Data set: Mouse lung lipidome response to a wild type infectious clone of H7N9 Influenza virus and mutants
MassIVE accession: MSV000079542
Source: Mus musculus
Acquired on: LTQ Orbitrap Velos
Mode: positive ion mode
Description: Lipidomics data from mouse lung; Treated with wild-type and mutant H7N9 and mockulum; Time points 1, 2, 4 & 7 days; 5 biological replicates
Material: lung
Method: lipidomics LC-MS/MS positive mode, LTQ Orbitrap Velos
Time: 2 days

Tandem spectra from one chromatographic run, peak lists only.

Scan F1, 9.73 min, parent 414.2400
  129.1171,2
  145.0669,3
  175.1903,4
  211.1720,5
  241.1935,2
  255.2428,2
  267.1586,2
  269.1549,2
  270.1583,2
  274.2272,2
  309.2367,3
  311.3123,3
  313.1983,6
  337.2907,7
  351.2059,18
  354.0998,2
  355.1730,3
  368.1070,3
  369.2059,100
  369.9953,4
  396.2211,9
  397.2725,7

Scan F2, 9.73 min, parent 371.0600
  116.9681,13
  118.9836,2
  144.1018,1
  159.0150,3
  161.0301,1
  191.1791,2
  192.8972,2
  195.0361,100
  209.1898,2
  252.9549,1
  268.9499,8
  295.0015,2
  310.9969,10
  311.2219,9
  312.2245,2
  329.0078,10
  353.0446,3
  371.0550,4

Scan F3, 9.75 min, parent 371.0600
  85.0569,6
  128.9386,30
  147.0135,24
  195.0632,16
  209.1689,5
  241.1179,28
  255.2132,5
  259.0922,100
  268.3007,14
  269.0034,6
  294.9815,16
  311.1620,56
  312.2577,9
  315.1341,12
  325.2348,11
  326.1826,10
  328.9212,91
  329.9343,5
  352.3126,5
  353.2419,32
  354.3711,5
  355.0558,37

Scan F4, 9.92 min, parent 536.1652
  100.1120,1
  104.1072,1
  147.0660,4
  149.0450,55
  167.0556,12
  184.0728,2
  221.0846,13
  223.0634,11
  225.0435,3
  239.0950,6
  281.0516,79
  283.0292,2
  297.0848,2
  299.0623,100
  326.9659,7
  341.0182,9
  344.9770,22
  355.0721,2
  359.0291,17
  415.0372,45
  503.1059,2

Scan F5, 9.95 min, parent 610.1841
  147.0657,1
  149.0450,14
  167.0555,3
  221.0845,24
  225.0429,2
  239.0952,13
  266.9982,4
  268.9771,1
  281.0516,14
  285.0099,27
  299.0622,19
  344.9768,4
  355.0702,100
  373.0809,1
  400.9856,12
  415.0370,8
  418.9962,7
  425.3283,1
  489.0524,2

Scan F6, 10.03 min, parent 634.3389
  141.0959,6
  449.4370,3
  465.2099,7
  506.3086,25
  520.2606,53
  521.3444,4
  532.3231,8
  536.4626,3
  551.2901,27
  552.3917,3
  553.2234,3
  565.2792,100
  566.4233,10
  571.3408,3
  576.3354,5
  589.4672,4
  590.5930,3
  592.2062,2
  603.3572,3
  616.1591,11
  617.3409,32
  626.0646,7

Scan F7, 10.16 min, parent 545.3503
  113.0361,10
  298.1108,7
  327.7867,9
  351.3069,10
  359.9581,22
  373.2452,11
  404.3297,8
  417.2998,8
  441.1913,10
  444.2718,10
  446.4450,9
  464.4545,11
  471.3335,13
  482.3136,29
  483.2961,11
  486.7054,15
  488.9405,21
  501.8554,8
  504.5506,12
  509.3263,10
  527.3604,100
  528.3278,36

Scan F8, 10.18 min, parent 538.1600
  149.0449,79
  150.0436,12
  151.0415,22
  167.0559,14
  184.0730,11
  221.0841,14
  225.0609,8
  281.0512,60
  282.0520,22
  283.0483,68
  299.0621,77
  300.0616,33
  301.0592,100
  343.0157,9
  344.9743,8
  345.9758,9
  346.9742,29
  359.0288,8
  361.0264,15
  415.0371,9
  416.0371,10
  417.0356,69

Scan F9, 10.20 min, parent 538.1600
  281.0474,9
  282.1078,2
  283.0121,10
  404.2102,2
  457.3908,2
  475.4510,2
  477.7926,1
  493.3315,3
  505.1218,33
  520.1773,7
  521.1558,100
  521.9787,1

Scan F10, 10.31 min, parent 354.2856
  103.0812,100
  175.0614,73
  255.2846,1
  266.9496,1
  296.1288,1
  309.2584,4
  319.2549,1
  336.3159,9
  337.2300,37

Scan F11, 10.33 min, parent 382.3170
  102.9810,100
  131.1144,2
  141.1625,2
  144.1379,2
  174.9422,48
  193.9566,3
  222.2083,3
  231.2209,2
  242.1703,2
  269.0784,4
  270.2522,3
  284.2546,2
  293.0905,2
  297.8592,2
  319.1585,18
  336.3331,7
  337.2239,31
  339.0435,2
  346.3252,8
  347.2980,12
  364.2581,52
  365.2330,72

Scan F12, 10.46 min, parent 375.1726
  263.0473,100
  319.1103,83
  375.1729,20

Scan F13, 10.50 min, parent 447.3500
  141.0515,56
  149.0267,9
  273.1937,23
  289.1727,100
  290.0062,4
  292.8865,3
  307.2441,27
  311.3193,24
  312.3887,3
  341.0882,4
  343.0412,3
  384.2031,8
  387.2564,3
  389.2638,5
  391.2206,18
  401.4502,4
  402.3251,8
  411.4348,3
  415.3170,8
  429.3264,35
  430.4832,10
  431.2123,70

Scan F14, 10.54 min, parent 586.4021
  263.1838,4
  362.3890,4
  431.2276,19
  433.2033,6
  447.4746,4
  469.5570,4
  477.3591,5
  487.3708,100
  491.3049,5
  499.0704,3
  505.4965,8
  523.4587,17
  525.3381,4
  526.4310,13
  527.4868,4
  528.2475,7
  541.3869,9
  542.9200,4
  545.3225,5
  568.3033,28
  569.4380,34
  577.2955,4

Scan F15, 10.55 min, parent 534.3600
  107.1380,1
  217.2244,2
  224.2258,2
  375.1736,10
  376.1759,47
  377.1793,56
  431.2366,6
  432.2389,49
  433.2415,100
  488.3006,9
  489.3046,73
  518.3641,2
  534.3626,25

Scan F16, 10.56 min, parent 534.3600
  431.2875,1
  432.2468,8
  433.2570,20
  487.3792,2
  488.3719,21
  489.3252,100
  490.0254,6

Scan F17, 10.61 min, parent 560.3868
  184.0949,21
  195.0926,11
  240.1967,10
  315.1658,11
  342.3261,11
  346.3399,15
  347.2082,11
  423.3836,12
  435.5045,13
  443.5378,14
  461.3432,50
  463.2447,10
  479.3408,19
  485.2601,12
  486.4942,11
  487.2836,55
  497.4423,38
  509.4429,14
  515.4760,37
  525.4023,14
  542.3572,73
  543.3694,100

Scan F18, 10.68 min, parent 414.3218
  85.0660,3
  95.1010,3
  97.0880,4
  103.0426,1
  109.0663,3
  123.0711,3
  137.0134,5
  144.0341,2
  144.9822,12
  193.0927,15
  211.1164,36
  217.2046,7
  235.1346,5
  253.2420,3
  271.3139,2
  337.2671,4
  351.1935,4
  355.2311,26
  369.2048,5
  396.3032,4
  397.3387,2
  414.3270,100

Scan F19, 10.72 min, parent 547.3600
  126.1226,24
  166.9861,24
  196.0885,26
  203.1439,64
  251.0089,25
  296.1845,23
  347.9375,22
  351.9017,26
  405.3141,100
  432.2291,31
  502.2870,37
  540.5175,24

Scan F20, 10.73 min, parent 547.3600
  288.1161,4
  335.1920,4
  361.2555,5
  362.3170,16
  398.9349,6
  405.4278,6
  432.3055,5
  442.3810,7
  459.2818,4
  474.5406,5
  484.4416,4
  487.3461,59
  488.3150,29
  489.3112,16
  491.1401,6
  501.4275,13
  502.3181,100
  503.4922,6
  529.3041,46
  530.4030,5
  538.4977,31
  539.4965,4

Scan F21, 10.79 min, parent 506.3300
  102.9352,2
  131.0142,2
  158.9719,2
  221.7587,2
  341.8322,2
  353.1772,3
  375.1707,7
  376.1755,31
  377.1792,54
  431.2254,5
  432.2394,27
  433.2411,89
  461.2216,100
  474.8188,2
  480.2471,2
  486.7016,2
  489.3044,50
  492.7266,2

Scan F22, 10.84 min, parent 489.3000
  153.1623,1
  205.2363,1
  319.1102,3
  320.1138,14
  321.1149,12
  356.4196,1
  375.1709,10
  376.1758,57
  377.1790,100
  423.6689,1
  429.3422,1
  431.7554,1
  432.2397,3
  433.2417,14
  472.0746,1
  481.5650,1

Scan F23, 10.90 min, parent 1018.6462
  243.1773,15
  342.0956,11
  485.2711,10
  531.2927,100
  532.3750,79
  601.3629,16
  676.2493,11
  706.6909,18
  714.6874,12
  716.8430,16
  795.7959,23
  878.3994,17
  879.5559,14
  890.6484,17
  899.4675,15
  939.4005,15
  941.1808,10
  982.2350,15
  984.8787,31
  996.7468,11
  1000.3372,15
  1001.6595,39

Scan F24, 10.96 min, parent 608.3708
  343.1830,20
  463.9499,14
  465.1506,18
  467.3072,16
  478.4417,17
  507.1690,41
  508.2580,25
  510.5065,20
  533.4479,16
  544.2404,13
  547.6709,14
  548.3605,40
  549.0827,37
  550.3895,13
  551.1127,16
  552.2778,56
  553.1791,39
  563.3367,26
  572.2256,17
  574.3788,20
  590.2209,100
  591.3496,99

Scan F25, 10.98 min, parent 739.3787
  203.1659,20
  299.3555,22
  379.2624,21
  493.3333,23
  501.8855,28
  545.4549,65
  577.4123,30
  586.5149,22
  599.4057,54
  609.6206,33
  633.3699,41
  653.2784,19
  657.2640,24
  658.6499,85
  673.3536,24
  679.6222,94
  685.2113,20
  694.3920,27
  703.6200,39
  712.2119,28
  721.4000,100
  722.2793,82

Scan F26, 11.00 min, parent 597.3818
  195.1516,29
  221.1855,27
  313.2969,25
  357.1997,49
  368.2305,23
  393.3862,23
  399.1714,24
  412.4486,31
  478.3851,63
  516.4616,24
  519.2037,34
  521.1960,28
  522.3767,28
  534.4734,36
  537.3629,64
  552.5885,85
  553.3430,31
  556.2692,27
  576.1409,36
  579.3514,91
  580.1879,100
  588.6180,27

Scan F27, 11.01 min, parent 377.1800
  119.0862,1
  263.0475,4
  264.0503,12
  265.0527,16
  319.1086,3
  320.1133,30
  321.1157,79
  375.1591,1
  377.1790,100

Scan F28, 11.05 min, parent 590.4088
  403.2928,49
  433.3509,31
  485.2762,30
  491.2759,31
  492.2820,46
  493.4663,25
  502.3741,23
  503.2910,49
  527.2608,43
  529.2521,42
  530.2982,30
  532.4241,54
  533.3719,45
  545.2931,90
  546.4066,34
  547.3051,35
  549.3165,50
  555.4065,38
  572.4618,100
  573.5600,96
  581.8262,27
  590.4039,67

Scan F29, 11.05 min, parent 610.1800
  147.0654,2
  149.0450,15
  167.0555,4
  221.0844,27
  225.0425,2
  239.0950,13
  266.9982,4
  281.0514,13
  285.0099,30
  299.0621,19
  326.9640,1
  344.9766,5
  355.0700,100
  373.0801,1
  400.9854,11
  415.0364,9
  418.9946,8
  425.3289,1
  489.0563,2
  508.2643,3

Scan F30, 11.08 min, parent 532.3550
  319.1098,4
  375.1726,100
  431.2352,79
  487.2976,27
  532.3555,5
